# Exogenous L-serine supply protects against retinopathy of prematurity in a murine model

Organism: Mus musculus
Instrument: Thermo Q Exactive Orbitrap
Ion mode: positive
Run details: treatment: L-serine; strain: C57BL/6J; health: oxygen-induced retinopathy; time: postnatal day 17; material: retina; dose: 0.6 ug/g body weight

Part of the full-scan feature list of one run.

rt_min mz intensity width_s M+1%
3.05 69.8656 6.6e4 6 -
3.05 79.0421 6.3e4 19 -
3.05 250.9867 6.2e4 61 -
3.05 88.3992 5.9e4 8 -
3.05 69.8912 4.7e4 18 -
3.05 489.6214 4.2e4 8 -
3.05 69.8646 3.9e4 8 -
3.05 100.6425 3.8e4 18 -
3.05 137.0143 3.5e4 6 -
3.08 279.1251 1.7e5 10 -
3.08 338.9509 1.4e5 11 -
3.08 78.3560 1.2e5 8 -
3.08 167.0430 1.2e5 10 -
3.08 168.0801 1.1e5 8 -
3.08 236.0832 1.1e5 11 -
3.08 69.8915 1.1e5 11 -
3.08 133.9937 1.1e5 10 -
3.08 88.4565 9.8e4 9 -
3.08 100.6443 9.1e4 9 -
3.08 462.1429 8.7e4 10 -
3.08 384.2942 7.8e4 9 -
3.08 279.5678 7.7e4 14 -
3.08 78.3248 7.3e4 8 -
3.08 157.2561 6.4e4 10 -
3.08 115.5351 5.8e4 12 -
3.08 178.0348 4.4e4 14 -
3.08 78.3872 3.9e4 8 -
3.11 537.0990 1.1e5 14 -
3.11 84.6588 9.6e4 10 -
3.11 80.0499 9.5e4 13 -
3.11 342.1716 9.2e4 11 -
3.11 198.1845 7.7e4 19 -
3.11 777.5596 5.8e4 34 -
3.11 729.5885 4.5e4 30 -
3.13 206.0724 2.6e5 9 -
3.13 448.3406 2.6e5 14 35
3.13 217.1062 9.8e4 14 -
3.13 222.0673 9.5e4 8 -
3.13 157.1694 6.4e4 17 -
3.13 118.0684 6.3e4 8 -
